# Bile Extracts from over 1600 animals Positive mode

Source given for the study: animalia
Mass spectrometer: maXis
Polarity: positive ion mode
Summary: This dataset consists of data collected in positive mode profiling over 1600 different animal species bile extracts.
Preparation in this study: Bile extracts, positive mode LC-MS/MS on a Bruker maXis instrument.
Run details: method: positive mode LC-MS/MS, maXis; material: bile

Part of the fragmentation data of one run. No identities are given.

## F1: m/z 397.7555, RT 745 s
125.003 14.50% | 133.976 9.67% | 163.017 27.17% | 184.071 25.07% | 313.203 16.38%
317.176 79.00% | 318.170 16.65% | 318.187 17.13% | 321.211 20.73% | 331.215 46.68%
335.190 100.00% | 336.198 29.54% | 337.206 18.37% | 339.216 58.25% | 340.224 10.42%
357.234 23.68% | 358.206 16.38% | 358.241 14.23%

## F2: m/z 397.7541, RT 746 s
125.001 29.27% | 163.014 25.78% | 181.032 12.81% | 184.073 28.08% | 216.974 9.41%
311.302 10.30% | 313.200 17.15% | 317.178 61.72% | 318.185 12.29% | 321.210 16.42%
331.214 53.76% | 335.190 100.00% | 336.192 33.72% | 337.200 22.47% | 339.139 8.68%
339.217 75.10% | 340.226 23.73% | 357.231 43.19%

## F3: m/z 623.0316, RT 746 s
125.992 6.48% | 289.939 11.36% | 290.924 6.06% | 331.953 12.01% | 351.959 9.57%
393.973 22.35% | 395.970 8.74% | 413.976 18.20% | 415.974 16.52% | 455.988 20.55%
457.986 6.21% | 475.995 30.12% | 477.987 35.35% | 478.997 6.19% | 540.005 100.00%
541.006 16.06% | 558.014 28.71% | 623.033 94.66%

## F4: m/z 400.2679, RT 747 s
115.959 12.84% | 124.997 11.87% | 133.969 21.78% | 163.018 16.09% | 181.028 8.54%
184.071 15.69% | 216.978 9.83% | 317.178 43.97% | 318.183 11.11% | 321.217 13.04%
331.213 25.32% | 335.187 50.59% | 336.183 14.07% | 337.202 22.30% | 339.219 100.00%
340.228 29.88% | 357.230 27.32% | 358.234 12.23%

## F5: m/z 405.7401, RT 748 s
125.000 32.13% | 163.015 39.67% | 181.023 23.25% | 183.040 20.35% | 184.074 88.38%
200.030 18.31% | 327.161 19.34% | 331.126 26.46% | 331.212 19.48% | 333.148 100.00%
334.155 36.62% | 335.169 41.28% | 337.195 22.24% | 339.230 17.30% | 351.156 17.44%
353.174 26.88% | 355.195 81.10% | 356.192 22.09%

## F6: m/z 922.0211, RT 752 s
104.107 3.17% | 299.122 4.96% | 301.133 26.61% | 302.144 4.86% | 358.835 3.17%
506.350 3.44% | 507.381 3.21% | 621.935 3.07% | 622.031 5.69% | 644.037 6.10%
647.928 3.40% | 677.936 4.36% | 678.012 3.35% | 719.433 3.63% | 784.415 3.63%
922.014 100.00%

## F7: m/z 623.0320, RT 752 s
287.943 5.01% | 289.946 9.56% | 329.957 5.40% | 331.952 14.15% | 351.958 10.74%
353.954 4.93% | 393.971 23.27% | 413.980 14.79% | 415.973 13.70% | 455.987 20.34%
457.985 6.93% | 475.993 26.73% | 477.989 36.18% | 478.993 4.91% | 540.006 100.00%
541.012 11.31% | 558.016 29.13% | 623.032 85.35%

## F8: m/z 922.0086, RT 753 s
301.095 5.57% | 301.140 45.51% | 302.143 5.95% | 303.148 3.45% | 354.889 2.93%
644.000 3.23% | 758.575 2.85% | 789.980 3.06% | 792.403 2.85% | 922.018 100.00%

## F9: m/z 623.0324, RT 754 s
289.944 9.93% | 329.958 6.60% | 331.957 15.42% | 333.949 6.22% | 351.960 13.14%
373.967 6.62% | 393.972 30.08% | 413.977 18.56% | 415.974 16.11% | 455.986 22.03%
457.982 8.43% | 475.993 22.54% | 477.990 48.24% | 478.987 6.32% | 540.006 98.53%
541.009 10.82% | 558.019 32.64% | 623.031 100.00%

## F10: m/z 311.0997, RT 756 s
150.982 2.61% | 156.884 3.04% | 210.921 4.64% | 220.912 3.07% | 236.876 4.06%
239.068 3.47% | 259.068 7.68% | 260.061 2.94% | 264.051 12.02% | 265.059 2.51%
266.907 3.17% | 277.078 2.74% | 279.074 100.00% | 280.031 2.33% | 280.078 24.79%
281.082 2.79% | 291.086 2.69% | 311.101 33.84%

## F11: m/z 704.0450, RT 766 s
184.071 15.89% | 401.994 4.18% | 471.931 4.74% | 621.986 5.24% | 622.038 5.73%
643.884 12.34% | 644.012 100.00% | 644.947 4.99% | 645.017 7.54%

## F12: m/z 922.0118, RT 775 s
301.136 7.53% | 481.811 1.62% | 565.971 1.73% | 622.025 2.30% | 644.013 1.68%
677.971 2.52% | 727.771 1.64% | 785.074 1.48% | 789.972 3.30% | 922.012 100.00%

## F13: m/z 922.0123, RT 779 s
301.143 11.33% | 302.138 1.74% | 413.462 1.54% | 622.034 1.59% | 677.974 3.67%
789.999 3.46% | 922.008 100.00%

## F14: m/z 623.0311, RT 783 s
245.937 4.58% | 287.948 4.82% | 289.946 8.66% | 291.938 4.90% | 331.954 11.83%
351.959 8.00% | 352.942 4.77% | 393.972 23.36% | 413.978 13.44% | 415.972 16.21%
455.988 21.30% | 457.988 6.74% | 475.991 26.73% | 477.989 33.48% | 540.005 100.00%
541.007 11.56% | 558.017 30.17% | 623.032 83.56%

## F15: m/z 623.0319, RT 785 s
289.947 5.89% | 291.938 5.43% | 331.953 13.23% | 351.960 7.37% | 353.953 5.73%
373.962 5.05% | 393.969 26.87% | 413.976 14.72% | 415.970 13.71% | 455.985 21.09%
457.981 8.25% | 475.993 20.68% | 477.990 42.42% | 478.990 5.08% | 540.006 100.00%
541.008 12.23% | 558.016 32.45% | 623.031 91.52%

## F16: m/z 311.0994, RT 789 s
133.107 2.50% | 183.139 3.26% | 210.077 3.59% | 239.066 3.64% | 259.067 4.65%
264.056 6.43% | 265.043 3.14% | 277.054 2.14% | 278.970 2.98% | 279.000 4.79%
279.074 100.00% | 280.075 15.70% | 281.109 2.23% | 291.087 3.89% | 297.082 2.59%
311.103 14.88%

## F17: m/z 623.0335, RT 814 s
289.944 8.08% | 290.927 5.57% | 331.955 12.52% | 351.960 8.95% | 353.957 5.79%
393.971 25.72% | 395.966 5.63% | 413.977 16.72% | 415.970 14.87% | 455.987 21.01%
457.985 6.86% | 475.995 23.75% | 477.990 38.07% | 540.007 100.00% | 541.008 12.84%
558.017 36.59% | 559.022 4.96% | 623.032 85.48%

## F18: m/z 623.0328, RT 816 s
269.937 5.13% | 289.944 6.67% | 331.952 12.88% | 351.960 7.81% | 393.970 25.29%
395.965 5.15% | 413.975 15.04% | 415.974 15.36% | 455.987 18.40% | 457.983 5.68%
475.994 23.38% | 477.989 38.14% | 478.987 5.19% | 540.005 100.00% | 541.006 13.41%
558.015 34.89% | 559.018 4.71% | 623.032 92.04%

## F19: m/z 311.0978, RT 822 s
102.964 3.27% | 109.089 3.47% | 148.998 5.08% | 177.021 4.20% | 185.106 3.42%
188.970 3.27% | 210.090 4.01% | 257.074 4.30% | 259.073 4.30% | 264.049 11.98%
265.049 4.35% | 265.075 4.99% | 271.267 5.28% | 278.983 4.89% | 279.073 100.00%
280.076 15.25% | 311.099 33.23%
